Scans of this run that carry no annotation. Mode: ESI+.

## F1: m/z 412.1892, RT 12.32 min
Main peaks (over 20%) at m/z 371.1621.
Other peaks (up to 20%) at m/z 67.9697 / 74.0971 / 104.9570 / 132.9372 / 303.3154.

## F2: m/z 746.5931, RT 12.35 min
Main peaks (over 20%) at m/z 746.5929.
Other peaks (up to 20%) at m/z 57.0705 / 58.0657 / 74.0968 / 79.0550 / 81.0703 / 82.9525 / 91.0549 / 119.0865 / 158.1177 / 163.0878 / 219.0442 / 470.3816.

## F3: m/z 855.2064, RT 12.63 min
Main peaks (over 20%) at m/z 371.1631 / 719.3363 / 855.2046.
Other peaks (up to 20%) at m/z 89.9109 / 95.0206 / 202.9954 / 227.7789 / 303.3364 / 412.1889 / 465.7417.

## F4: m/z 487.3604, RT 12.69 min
Main peaks (over 20%) at m/z 487.3619.
Other peaks (up to 20%) at m/z 74.0971 / 100.9624 / 125.8803 / 216.8939 / 216.9192 / 279.7984 / 303.3304.

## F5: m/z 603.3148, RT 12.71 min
Main peaks (over 20%) at m/z 603.3142.
Other peaks (up to 20%) at m/z 67.0334 / 74.0970 / 94.0408 / 129.9433 / 142.9389 / 217.2224 / 217.2470 / 283.2910 / 303.3181 / 307.2897 / 319.9830 / 321.1786 / 371.1615 / 483.3640 / 499.3572.

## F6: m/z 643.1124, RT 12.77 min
Main peaks (over 20%) at m/z 371.1626.
Other peaks (up to 20%) at m/z 74.0971 / 90.9773 / 158.9649 / 303.3409 / 371.2173 / 412.1900 / 439.1496.

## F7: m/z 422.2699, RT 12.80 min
Main peaks (over 20%) at m/z 74.0971 / 349.1811.
Other peaks (up to 20%) at m/z 57.0706 / 213.0227 / 220.0246 / 220.0458 / 390.2073.

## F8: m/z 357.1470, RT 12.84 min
Main peaks (over 20%) at m/z 357.1462.
Other peaks (up to 20%) at m/z 102.9870 / 147.0235 / 217.8671 / 237.0539 / 303.3395.

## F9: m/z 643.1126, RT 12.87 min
Main peaks (over 20%) at m/z 371.1630.
Other peaks (up to 20%) at m/z 74.0968 / 90.9771 / 158.9646 / 303.3297 / 412.1891 / 439.1491.

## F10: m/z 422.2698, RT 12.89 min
Main peaks (over 20%) at m/z 74.0970 / 349.1795.
Other peaks (up to 20%) at m/z 52.6405 / 56.5658 / 57.0706 / 64.7259 / 65.1972 / 84.5872 / 97.3147 / 133.7988 / 150.4949 / 215.5888 / 224.4296.

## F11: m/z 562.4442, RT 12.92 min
Main peaks (over 20%) at m/z 562.4502.
Other peaks (up to 20%) at m/z 56.9267 / 74.0970 / 253.1468 / 303.3164 / 334.2355 / 358.1522 / 493.0879.

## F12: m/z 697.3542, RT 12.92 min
Main peaks (over 20%) at m/z 371.1626.
Other peaks (up to 20%) at m/z 90.9963 / 120.0352 / 137.1353 / 178.8994 / 209.0014 / 303.3283 / 311.2928 / 312.2981 / 357.1446 / 412.1879 / 503.7205 / 559.0184.

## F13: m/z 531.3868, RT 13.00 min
Main peaks (over 20%) at m/z 531.3872.
Other peaks (up to 20%) at m/z 99.8585 / 216.9274 / 216.9532 / 225.0437 / 302.0052 / 303.3143 / 392.8838 / 410.8236.

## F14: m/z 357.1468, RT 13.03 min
Main peaks (over 20%) at m/z 217.2056 / 357.1464.
Other peaks (up to 20%) at m/z 115.9099 / 215.2450 / 303.3298.

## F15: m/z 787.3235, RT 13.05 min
Main peaks (over 20%) at m/z 371.1624 / 719.3360.
Other peaks (up to 20%) at m/z 65.9835 / 207.7741 / 281.0857 / 303.3346 / 348.9511 / 412.1906.

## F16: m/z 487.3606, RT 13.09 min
Main peaks (over 20%) at m/z 216.9408 / 487.3615.
Other peaks (up to 20%) at m/z 74.0969 / 177.8952 / 303.3292.

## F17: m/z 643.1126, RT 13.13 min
Main peaks (over 20%) at m/z 371.1626.
Other peaks (up to 20%) at m/z 74.0971 / 90.9772 / 158.9637 / 412.1874 / 439.1496.

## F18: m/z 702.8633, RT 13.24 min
Main peaks (over 20%) at m/z 90.9771 / 158.9643 / 226.9516.
Other peaks (up to 20%) at m/z 54.9849 / 74.0970 / 231.8624 / 303.3163 / 371.1619 / 549.1310 / 699.9100.

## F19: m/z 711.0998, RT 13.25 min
Main peaks (over 20%) at m/z 371.1625 / 439.1499.
Other peaks (up to 20%) at m/z 90.9773 / 158.9637 / 217.1529 / 412.1904 / 507.1349.

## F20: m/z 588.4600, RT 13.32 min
Main peaks (over 20%) at m/z 588.4598.
Other peaks (up to 20%) at m/z 74.0973 / 214.2655 / 217.1263 / 303.3340 / 348.2515.

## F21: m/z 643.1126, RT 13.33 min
Main peaks (over 20%) at m/z 371.1628.
Other peaks (up to 20%) at m/z 90.9771 / 158.9639 / 303.3244 / 412.1902 / 439.1526.

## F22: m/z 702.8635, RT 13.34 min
Main peaks (over 20%) at m/z 90.9771 / 158.9640 / 226.9518.
Other peaks (up to 20%) at m/z 85.0639 / 218.8172 / 303.3249 / 317.0714 / 458.4701.

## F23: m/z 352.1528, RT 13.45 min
Main peaks (over 20%) at m/z 142.9387 / 311.1262.
Other peaks (up to 20%) at m/z 80.9486 / 217.8221 / 217.8483 / 303.3182 / 352.1518.

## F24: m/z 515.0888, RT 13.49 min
Main peaks (over 20%) at m/z 142.9385 / 311.1263.
Other peaks (up to 20%) at m/z 90.9772 / 216.9746 / 217.0010 / 352.1501 / 379.1150 / 459.2617 / 487.2505.

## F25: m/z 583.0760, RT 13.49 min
Main peaks (over 20%) at m/z 90.9771 / 142.9388 / 311.1263.
Other peaks (up to 20%) at m/z 74.0970 / 158.9636 / 165.9759 / 379.1124 / 414.9611.

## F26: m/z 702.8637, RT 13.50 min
Main peaks (over 20%) at m/z 90.9772 / 158.9644 / 226.9516.
Other peaks (up to 20%) at m/z 74.0971 / 120.0947 / 217.8549 / 217.8795 / 303.3146 / 362.9250 / 492.0122 / 560.6547.

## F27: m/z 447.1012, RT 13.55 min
Main peaks (over 20%) at m/z 142.9388 / 311.1260.
Other peaks (up to 20%) at m/z 62.9453 / 64.9779 / 90.9768 / 218.8739 / 218.8983 / 303.3315 / 326.0837 / 352.1526.

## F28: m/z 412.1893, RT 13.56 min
Main peaks (over 20%) at m/z 371.1629.
Other peaks (up to 20%) at m/z 129.9877 / 254.9301 / 303.3183 / 351.2739.

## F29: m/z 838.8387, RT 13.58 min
Main peaks (over 20%) at m/z 90.9772 / 158.9640 / 226.9514.
Other peaks (up to 20%) at m/z 219.1430 / 263.0393 / 294.9385 / 303.3231 / 315.0663 / 362.9249 / 430.9122.

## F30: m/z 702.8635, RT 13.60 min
Main peaks (over 20%) at m/z 90.9772 / 158.9641 / 226.9517.
Other peaks (up to 20%) at m/z 71.9277 / 83.8979 / 89.0602 / 217.8728 / 246.8329 / 261.2583 / 303.3191 / 362.9267 / 493.4504.

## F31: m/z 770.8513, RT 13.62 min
Main peaks (over 20%) at m/z 90.9772 / 158.9642 / 226.9516.
Other peaks (up to 20%) at m/z 141.8859 / 186.0419 / 268.0321 / 303.3146 / 349.6884 / 362.9242 / 371.1642 / 586.5548.

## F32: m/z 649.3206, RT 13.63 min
Main peaks (over 20%) at m/z 529.3718 / 649.3222.
Other peaks (up to 20%) at m/z 93.8666 / 142.9386 / 218.0664 / 239.0843 / 303.3459 / 478.9577 / 592.5976.

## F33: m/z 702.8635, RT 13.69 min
Main peaks (over 20%) at m/z 90.9772 / 158.9643 / 226.9516.
Other peaks (up to 20%) at m/z 294.9383 / 298.8629 / 301.2908 / 303.3357 / 341.1926 / 362.9255.

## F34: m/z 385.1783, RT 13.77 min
Main peaks (over 20%) at m/z 385.1780.
Other peaks (up to 20%) at m/z 216.8432 / 216.8686 / 303.3354.

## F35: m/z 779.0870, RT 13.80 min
Main peaks (over 20%) at m/z 371.1628 / 439.1485.
Other peaks (up to 20%) at m/z 77.9556 / 90.9771 / 90.9829 / 145.1286 / 158.9638 / 216.8877 / 216.9139 / 226.9512 / 303.2955 / 303.3341 / 341.0496 / 412.1898 / 492.2007 / 507.1386 / 685.4548.

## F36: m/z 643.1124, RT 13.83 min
Main peaks (over 20%) at m/z 371.1626.
Other peaks (up to 20%) at m/z 74.0969 / 90.9773 / 158.9635 / 217.1684 / 303.3235 / 371.2168 / 412.1867 / 439.1505.

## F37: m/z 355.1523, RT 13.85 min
Main peaks (over 20%) at m/z 142.9387 / 355.1529.
Other peaks (up to 20%) at m/z 72.0613 / 72.0655 / 90.9771 / 102.0253.

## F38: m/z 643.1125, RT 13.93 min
Main peaks (over 20%) at m/z 371.1627.
Other peaks (up to 20%) at m/z 90.9770 / 158.9641 / 216.7809 / 216.8070 / 303.3269 / 371.2169 / 439.1505.

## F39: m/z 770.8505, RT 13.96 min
Main peaks (over 20%) at m/z 90.9771 / 158.9641 / 226.9515.
Other peaks (up to 20%) at m/z 294.9378 / 362.9254 / 531.0514.

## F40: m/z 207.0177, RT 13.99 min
Main peaks (over 20%) at m/z 115.9643 / 133.9747.
Other peaks (up to 20%) at m/z 116.9722 / 142.9751 / 156.9906 / 165.9909 / 184.0015.

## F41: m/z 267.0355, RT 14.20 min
Main peaks (over 20%) at m/z 73.0474 / 91.0579 / 229.0016 / 252.9836 / 265.0193.
Other peaks (up to 20%) at m/z 50.9584 / 59.0510 / 75.0267 / 114.0738 / 210.9910 / 211.0279 / 223.0290 / 225.0425 / 227.0229 / 234.9745 / 240.9485 / 247.0113 / 248.9888 / 250.9689 / 251.0044 / 267.0354.

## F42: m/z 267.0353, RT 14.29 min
Main peaks (over 20%) at m/z 73.0474 / 91.0578 / 229.0014 / 252.9832 / 265.0193 / 267.0356.
Other peaks (up to 20%) at m/z 75.0272 / 88.9814 / 114.0742 / 192.9845 / 211.0276 / 223.0270 / 225.0428 / 227.0217 / 229.0269 / 240.9468 / 247.0123 / 248.9898 / 251.0042.

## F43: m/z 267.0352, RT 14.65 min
Main peaks (over 20%) at m/z 73.0474 / 91.0579 / 229.0018 / 252.9830 / 265.0199 / 267.0354.
Other peaks (up to 20%) at m/z 75.0272 / 114.0739 / 207.1032 / 211.0268 / 223.8135 / 225.0434 / 227.0227 / 240.9470 / 247.0125 / 248.9894 / 250.9720 / 251.0045 / 254.9626.

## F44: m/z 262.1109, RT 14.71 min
Main peaks (over 20%) at m/z 73.0474 / 91.0578 / 239.0950.
Other peaks (up to 20%) at m/z 72.9520 / 73.0793 / 219.8008 / 221.0855.

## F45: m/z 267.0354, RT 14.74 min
Main peaks (over 20%) at m/z 73.0474 / 91.0579 / 229.0016 / 252.9833 / 265.0198 / 267.0349.
Other peaks (up to 20%) at m/z 61.0111 / 75.0263 / 114.0736 / 211.0273 / 223.0269 / 225.0428 / 227.0227 / 247.0112 / 248.9896 / 250.9703 / 251.0042.

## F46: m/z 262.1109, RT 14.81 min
Main peaks (over 20%) at m/z 73.0474 / 91.0580 / 239.0951.
Other peaks (up to 20%) at m/z 221.0848 / 239.1235.

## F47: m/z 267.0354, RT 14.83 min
Main peaks (over 20%) at m/z 73.0474 / 91.0579 / 229.0014 / 252.9834 / 267.0349.
Other peaks (up to 20%) at m/z 61.0111 / 75.0267 / 114.0732 / 210.9922 / 211.0271 / 223.0269 / 225.0423 / 227.0225 / 240.9473 / 247.0131 / 248.9889 / 250.9717 / 251.0042 / 265.0197.

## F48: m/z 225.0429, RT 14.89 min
Main peaks (over 20%) at m/z 225.0425.
Other peaks (up to 20%) at m/z 70.0901 / 73.0472 / 85.9048 / 93.0539 / 149.9472 / 217.9264.

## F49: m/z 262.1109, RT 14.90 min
Main peaks (over 20%) at m/z 73.0475 / 91.0579 / 239.0951.
Other peaks (up to 20%) at m/z 89.9078 / 114.0743 / 132.1761 / 221.0817.

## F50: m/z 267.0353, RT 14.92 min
Main peaks (over 20%) at m/z 73.0474 / 91.0579 / 229.0015 / 252.9836 / 265.0200.
Other peaks (up to 20%) at m/z 61.0111 / 75.0267 / 114.0734 / 192.9833 / 210.9908 / 211.0267 / 222.9528 / 225.0424 / 227.0225 / 240.9479 / 247.0126 / 248.9900 / 250.9695 / 251.0045 / 267.0354.

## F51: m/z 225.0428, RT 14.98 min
Main peaks (over 20%) at m/z 225.0427.
Other peaks (up to 20%) at m/z 73.0471 / 76.9765 / 91.0577 / 101.0149 / 135.8819 / 165.1416 / 209.0112 / 211.0093.

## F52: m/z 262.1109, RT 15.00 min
Main peaks (over 20%) at m/z 73.0474 / 91.0579 / 239.0949.
Other peaks (up to 20%) at m/z 55.9849 / 56.9210 / 101.9099 / 114.0730 / 203.8743 / 221.0837.

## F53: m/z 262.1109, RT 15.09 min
Main peaks (over 20%) at m/z 73.0474 / 91.0579 / 239.0949.
Other peaks (up to 20%) at m/z 67.0062 / 70.1031 / 77.9027 / 87.8960 / 116.8991 / 217.9278 / 221.0845.

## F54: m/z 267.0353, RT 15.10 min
Main peaks (over 20%) at m/z 73.0474 / 91.0578 / 229.0014 / 252.9831 / 265.0196 / 267.0351.
Other peaks (up to 20%) at m/z 59.0316 / 61.0110 / 75.0268 / 114.0737 / 211.0264 / 222.9556 / 225.0421 / 227.0224 / 240.9464 / 247.0122 / 248.9896 / 250.9698 / 251.0042 / 251.9766 / 252.9527.

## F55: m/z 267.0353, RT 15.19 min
Main peaks (over 20%) at m/z 73.0474 / 91.0579 / 229.0014 / 252.9831 / 265.0195 / 267.0351.
Other peaks (up to 20%) at m/z 75.0268 / 114.0737 / 192.9832 / 210.9905 / 211.0266 / 222.9507 / 223.0282 / 225.0421 / 227.0225 / 240.9473 / 247.0115 / 248.9880 / 250.9733 / 251.0043.

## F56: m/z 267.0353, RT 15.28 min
Main peaks (over 20%) at m/z 73.0474 / 91.0578 / 229.0014 / 252.9833 / 265.0197.
Other peaks (up to 20%) at m/z 61.0112 / 114.0738 / 192.9829 / 211.0271 / 225.0433 / 227.0225 / 240.9468 / 247.0123 / 248.9881 / 250.9690 / 251.0042 / 267.0348.

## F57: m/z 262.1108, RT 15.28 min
Main peaks (over 20%) at m/z 73.0474 / 91.0578 / 239.0948.
Other peaks (up to 20%) at m/z 140.8361 / 155.8744 / 217.9229 / 217.9486 / 221.0853 / 223.0629 / 239.0667.

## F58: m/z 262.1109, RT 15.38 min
Main peaks (over 20%) at m/z 73.0474 / 91.0579 / 239.0950.
Other peaks (up to 20%) at m/z 190.0567 / 217.9286 / 221.0843.

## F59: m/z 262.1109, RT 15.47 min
Main peaks (over 20%) at m/z 73.0474 / 91.0579 / 239.0950.
Other peaks (up to 20%) at m/z 217.9353 / 221.0846.

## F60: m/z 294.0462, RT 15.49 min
Main peaks (over 20%) at m/z 218.8239 / 269.0147 / 271.0293 / 284.0259 / 285.0103.
Other peaks (up to 20%) at m/z 51.9133 / 221.1401 / 267.0016 / 268.9821 / 294.0475.

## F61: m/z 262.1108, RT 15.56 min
Main peaks (over 20%) at m/z 73.0474 / 91.0578 / 239.0948.
Other peaks (up to 20%) at m/z 75.0272 / 91.9406 / 111.9698 / 171.9610 / 217.9229 / 217.9486 / 221.0851.

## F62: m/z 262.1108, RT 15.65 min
Main peaks (over 20%) at m/z 73.0474 / 91.0578 / 239.0950.
Other peaks (up to 20%) at m/z 59.0792 / 63.9505 / 70.9847 / 88.0217 / 217.9353 / 221.0842.

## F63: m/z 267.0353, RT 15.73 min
Main peaks (over 20%) at m/z 73.0474 / 91.0579 / 229.0015 / 252.9831 / 265.0194 / 267.0349.
Other peaks (up to 20%) at m/z 59.0317 / 61.0111 / 75.0265 / 114.0735 / 192.9820 / 210.9906 / 211.0273 / 223.0262 / 225.0420 / 227.0221 / 240.9466 / 247.0120 / 248.9881 / 249.9976 / 250.9697 / 251.0040.

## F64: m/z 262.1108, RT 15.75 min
Main peaks (over 20%) at m/z 73.0474 / 91.0578 / 239.0950.
Other peaks (up to 20%) at m/z 114.0098 / 221.0842.

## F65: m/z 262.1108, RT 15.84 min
Main peaks (over 20%) at m/z 73.0475 / 91.0578 / 239.0949.
Other peaks (up to 20%) at m/z 69.9845 / 114.0740 / 217.9222 / 221.0846.

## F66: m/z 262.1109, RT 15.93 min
Main peaks (over 20%) at m/z 73.0475 / 91.0578 / 239.0949.
Other peaks (up to 20%) at m/z 56.0204 / 116.0537 / 217.9175 / 217.9435 / 221.0839 / 247.2086.

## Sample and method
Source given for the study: environmental samples
Acquired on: Q Exactive HF
Preparation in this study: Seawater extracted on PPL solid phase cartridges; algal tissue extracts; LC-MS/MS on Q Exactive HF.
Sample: material: seawater dissolved organic matter; extract: PPL solid phase extraction; setting: kelp forest site 1; water position: Mid_water
Dataset: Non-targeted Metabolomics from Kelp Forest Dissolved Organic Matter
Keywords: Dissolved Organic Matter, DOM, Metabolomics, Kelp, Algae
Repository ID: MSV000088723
